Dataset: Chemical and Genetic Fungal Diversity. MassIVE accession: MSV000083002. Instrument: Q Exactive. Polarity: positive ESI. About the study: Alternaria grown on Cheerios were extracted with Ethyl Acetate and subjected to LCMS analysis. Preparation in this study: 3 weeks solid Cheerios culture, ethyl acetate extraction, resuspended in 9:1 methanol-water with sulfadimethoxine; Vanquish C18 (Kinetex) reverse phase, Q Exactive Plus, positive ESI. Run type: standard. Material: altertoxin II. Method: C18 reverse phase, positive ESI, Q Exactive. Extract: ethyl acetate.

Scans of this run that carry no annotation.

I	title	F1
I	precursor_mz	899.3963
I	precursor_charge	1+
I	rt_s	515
m/z	Height
398.1412	1760
412.1573	4419
438.1439	1620
440.1894	1163
465.1317	7241
470.1986	1721
484.2144	2028
485.2212	1135
488.2088	1381
502.2247	1285
609.2612	10000
610.2642	1990
637.2932	2422
680.3105	7534
681.3131	1749
827.4293	1880
828.4330	1324
899.4025	1616

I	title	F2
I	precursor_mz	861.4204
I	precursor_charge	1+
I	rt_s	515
m/z	Height
311.0450	828
336.0056	823
336.0762	1833
364.0715	2233
392.0660	5776
392.1387	1115
420.0868	942
438.1446	8901
439.1479	1282
448.1289	10000
449.1331	1775
465.1317	3054
476.1605	1697
499.2017	1910
607.2464	2749
608.2502	922
621.2610	923
664.3156	1892

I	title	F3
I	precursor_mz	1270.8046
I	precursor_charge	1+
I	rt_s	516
m/z	Height
410.1403	545
412.1569	2849
430.1674	920
440.1882	537
465.1319	640
484.2143	3474
485.2195	592
501.2176	1591
502.2248	2379
525.2413	1423
697.3127	1075
769.3863	893
841.4429	3599
842.4465	1203
869.4758	1324
894.4836	916
912.4936	10000
913.4963	3420

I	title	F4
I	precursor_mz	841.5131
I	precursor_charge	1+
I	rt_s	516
m/z	Height
184.0735	6333
341.3052	1963
410.1417	2201
412.1570	10000
413.1619	1589
426.1354	1338
428.1519	1220
430.1678	5332
444.1464	1443
453.1840	2003
483.2070	5742
484.2143	3469
501.2175	8818
502.2238	3748
524.2343	1637
525.2410	2161
696.4269	2964
750.4733	1855

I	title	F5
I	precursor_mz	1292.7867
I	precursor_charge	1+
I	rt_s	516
m/z	Height
236.0892	1111
380.2192	2072
434.2662	480
772.4556	594
790.4662	10000
791.4693	2351
863.4949	3145
864.4981	753
1292.7852	1495

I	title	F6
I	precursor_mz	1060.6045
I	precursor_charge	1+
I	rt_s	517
m/z	Height
236.0892	1233
380.2193	2043
434.2660	478
772.4561	526
790.4663	10000
791.4693	2487
863.4948	2383
864.4980	609

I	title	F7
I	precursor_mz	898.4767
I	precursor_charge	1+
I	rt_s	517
m/z	Height
398.1413	4695
412.1578	7319
440.1893	2073
465.1317	7964
470.1985	4985
484.2149	5220
487.2017	2457
488.2090	3403
502.2250	3323
511.2255	1957
525.2420	2150
609.2614	10000
637.2934	2837
680.3105	8691
683.2980	2146
827.4287	6445
855.4588	2130
898.4791	7207

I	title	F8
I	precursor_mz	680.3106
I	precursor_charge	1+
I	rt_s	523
m/z	Height
288.0530	820
336.0764	939
364.0718	1367
412.1568	3828
421.1418	1313
438.1445	2568
440.1895	1184
442.2038	1045
447.1187	1010
448.1281	1011
465.1317	9902
466.1347	1383
483.2063	953
485.2230	853
609.2611	10000
610.2643	2444
637.2927	3093
680.3104	5000

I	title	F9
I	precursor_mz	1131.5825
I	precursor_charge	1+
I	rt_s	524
m/z	Height
410.1406	1049
412.1570	5068
430.1672	1710
440.1885	1034
465.1318	1992
484.2141	5337
501.2175	2137
502.2249	3813
525.2415	2280
609.2620	1241
697.3133	1725
769.3854	1803
841.4426	4592
842.4464	1127
869.4742	1682
912.4937	10000
913.4965	2952
1131.5820	8228

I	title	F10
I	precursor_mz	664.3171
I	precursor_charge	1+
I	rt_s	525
m/z	Height
100.1121	943
311.0444	1354
336.0764	2874
364.0716	3083
392.0645	1304
392.1387	1290
405.0994	905
420.0901	1614
438.1447	10000
439.1472	1300
448.1282	2358
465.1317	5288
476.1606	1617
495.2658	962
499.2018	2089
607.2465	3513
608.2505	961
621.2620	1158

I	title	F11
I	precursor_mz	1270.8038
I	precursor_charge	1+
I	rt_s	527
m/z	Height
184.0735	1003
410.1410	646
412.1568	2788
430.1681	978
465.1328	687
484.2147	3342
485.2195	630
501.2182	1488
502.2251	2275
525.2411	1438
697.3126	1360
769.3858	1239
841.4428	3491
842.4478	1007
869.4765	1440
894.4770	762
912.4936	10000
913.4964	3115

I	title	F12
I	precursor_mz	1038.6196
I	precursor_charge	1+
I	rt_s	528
m/z	Height
86.0965	751
184.0735	825
412.1573	2162
421.1423	801
437.0985	698
438.1471	1239
440.1881	774
448.1294	496
463.1473	520
465.1318	5586
466.1349	713
483.2079	544
609.2614	8623
610.2635	1526
637.2919	2305
662.2984	576
680.3106	10000
681.3132	1857

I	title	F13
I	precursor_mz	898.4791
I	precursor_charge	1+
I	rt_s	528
m/z	Height
398.1414	6089
412.1583	6406
416.1527	2454
465.1316	2206
470.1986	6699
484.2144	6641
487.2017	2900
488.2090	4614
501.2186	2600
502.2249	4312
511.2255	3110
525.2418	2705
683.2972	3042
755.3700	2849
827.4291	9014
828.4313	3076
855.4590	3164
898.4780	10000

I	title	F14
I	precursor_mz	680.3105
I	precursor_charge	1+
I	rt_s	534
m/z	Height
270.0427	881
336.0762	912
364.0715	1044
412.1569	3538
421.1424	1116
438.1444	2174
440.1887	1199
442.2040	983
447.1196	970
448.1281	956
465.1318	9116
466.1351	1226
483.2065	898
485.2237	853
609.2614	10000
610.2645	1935
637.2931	2715
680.3109	4944

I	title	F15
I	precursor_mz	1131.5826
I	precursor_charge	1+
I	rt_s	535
m/z	Height
410.1416	1033
412.1568	4822
430.1680	1459
465.1316	1895
484.2143	5391
485.2205	1072
501.2180	1860
502.2249	3711
525.2417	2234
609.2614	1271
697.3135	1636
769.3859	1700
841.4435	4380
842.4457	1296
869.4748	1489
912.4938	10000
913.4966	3000
1131.5825	7998

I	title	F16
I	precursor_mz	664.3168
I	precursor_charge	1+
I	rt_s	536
m/z	Height
311.0443	1307
336.0762	2617
363.0627	773
364.0718	2773
392.0662	1138
392.1396	1237
420.0970	1470
438.1447	10000
439.1488	1421
448.1288	2236
465.1319	5278
466.1346	784
476.1599	1544
499.2016	2096
607.2467	3445
608.2506	989
621.2607	1277
664.3155	762

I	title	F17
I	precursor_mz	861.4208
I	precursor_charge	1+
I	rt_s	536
m/z	Height
311.0450	994
336.0760	2086
364.0717	2397
392.0663	2927
392.1396	1294
420.0968	1247
420.1378	668
438.1447	10000
439.1477	1248
448.1290	7114
449.1333	1256
465.1319	4062
476.1604	1765
499.2017	2507
607.2467	4001
608.2499	1107
621.2616	1012
664.3168	2266

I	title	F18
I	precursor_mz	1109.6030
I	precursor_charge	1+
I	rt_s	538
m/z	Height
184.0733	2578
198.1127	2035
412.1570	5474
430.1673	2849
438.1440	1980
465.1322	8257
483.2064	2520
484.2148	2905
501.2176	6675
502.2246	1918
609.2604	10000
610.2646	1934
637.2918	3154
680.3104	9414
681.3136	1967
841.4413	2242
894.4825	4434
912.4968	5146

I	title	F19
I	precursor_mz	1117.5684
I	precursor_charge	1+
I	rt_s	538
m/z	Height
184.0735	1583
398.1413	1813
412.1574	3225
470.2000	1936
484.2144	3811
488.2097	1667
501.2201	1185
502.2248	2754
525.2414	1908
683.2963	1193
755.3687	1509
827.4304	3374
841.4414	1571
898.4785	6641
899.4798	1846
912.4956	2930
919.7413	1425
1117.5665	10000

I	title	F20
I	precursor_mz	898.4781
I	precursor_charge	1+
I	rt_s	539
m/z	Height
398.1410	6255
412.1582	5557
416.1526	1984
430.1710	1959
470.1989	6143
484.2145	6680
487.2025	2727
488.2090	4419
501.2183	2771
502.2250	4009
511.2263	2681
525.2411	2607
683.2977	3162
755.3702	2313
827.4290	8975
828.4309	3171
855.4587	3145
898.4780	10000

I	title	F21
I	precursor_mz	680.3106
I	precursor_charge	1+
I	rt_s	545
m/z	Height
288.0531	873
336.0764	969
364.0714	1226
412.1568	3462
421.1420	1320
438.1444	2290
440.1886	1260
442.2040	1014
447.1187	938
448.1283	1035
465.1319	9341
466.1349	1282
483.2054	928
485.2229	930
609.2614	10000
610.2643	2299
637.2931	3027
680.3107	5117

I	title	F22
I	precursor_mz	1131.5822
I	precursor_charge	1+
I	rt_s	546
m/z	Height
410.1400	1130
412.1570	5361
430.1676	1611
465.1317	2242
484.2144	5928
485.2204	1133
501.2178	2083
502.2249	3992
525.2411	2666
609.2612	1422
697.3136	1910
769.3859	1807
841.4434	5010
842.4459	1492
869.4749	1741
912.4940	10000
913.4966	3608
1131.5828	8311

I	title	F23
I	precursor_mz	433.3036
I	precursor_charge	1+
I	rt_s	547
m/z	Height
162.1359	626
170.1178	1376
171.1210	1522
172.1227	707
182.1178	1260
183.1212	1543
184.1232	751
214.1076	4756
215.1110	5361
216.1129	3374
318.2338	474
342.2337	959
360.2437	1224
386.2977	549
390.2914	589
396.2803	2089
414.2909	10000
415.2939	1976

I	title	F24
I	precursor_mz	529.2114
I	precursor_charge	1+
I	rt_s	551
m/z	Height
185.1327	1230
270.0427	1285
304.1113	1263
341.0919	4900
412.1572	10000
413.1640	1233
426.1339	2477
430.1694	1357
440.1927	1288
444.1450	2050
453.1855	2358
458.1617	9482
471.1721	2266
482.2005	1686
483.2076	4089
499.1904	1307
515.1979	1594
529.2127	5132

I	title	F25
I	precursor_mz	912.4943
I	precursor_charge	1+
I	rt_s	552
m/z	Height
410.1411	2466
412.1570	9287
413.1608	1555
430.1677	2812
440.1886	1537
465.1323	1461
483.2069	1532
484.2143	10000
485.2193	2070
501.2174	4507
502.2248	6934
525.2414	1975
697.3134	1770
769.3858	1616
841.4432	6899
842.4463	2561
869.4750	2471
912.4937	8408

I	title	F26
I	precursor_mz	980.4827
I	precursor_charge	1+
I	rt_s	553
m/z	Height
184.0735	2391
410.1418	925
412.1570	3613
430.1670	1410
440.1875	803
465.1333	976
484.2142	4783
501.2179	1899
502.2248	3604
525.2410	1823
697.3137	1083
769.3862	1268
841.4439	3689
842.4445	1123
869.4777	1177
912.4941	10000
913.4969	3240
980.4813	2384

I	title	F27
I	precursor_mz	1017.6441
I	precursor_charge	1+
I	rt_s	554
m/z	Height
184.0736	1801
364.0721	684
412.1568	1970
421.1428	626
438.1449	1428
440.1884	885
453.1867	652
463.1543	609
465.1320	5718
466.1335	654
485.2238	693
609.2612	9448
610.2646	1597
637.2928	2866
638.2972	536
662.3021	728
680.3106	10000
681.3151	1571

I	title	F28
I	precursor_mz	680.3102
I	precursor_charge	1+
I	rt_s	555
m/z	Height
288.0530	806
336.0766	862
364.0716	1117
412.1570	3621
421.1419	1259
438.1445	2280
440.1890	1400
442.2046	912
447.1186	812
448.1278	921
453.1840	843
465.1319	9956
466.1349	1378
483.2065	851
609.2614	10000
610.2644	2139
637.2930	2947
680.3109	4998

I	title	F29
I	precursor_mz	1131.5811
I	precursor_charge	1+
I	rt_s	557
m/z	Height
410.1408	1187
412.1568	5654
430.1673	1920
465.1316	2198
484.2143	6230
485.2204	1130
501.2175	1996
502.2249	3918
525.2411	2688
609.2623	1365
697.3129	1923
769.3856	2000
841.4429	4783
842.4456	1354
869.4752	1583
912.4937	10000
913.4965	2874
1131.5831	8091

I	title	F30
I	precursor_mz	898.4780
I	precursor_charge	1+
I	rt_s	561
m/z	Height
398.1414	6426
412.1582	5635
416.1526	2181
451.1154	1930
470.1989	6587
484.2151	6836
487.2022	2896
488.2093	5312
501.2181	2915
502.2251	4478
511.2262	2576
525.2414	2581
683.2982	2883
755.3702	2532
827.4290	8589
828.4319	2522
855.4594	2959
898.4789	10000
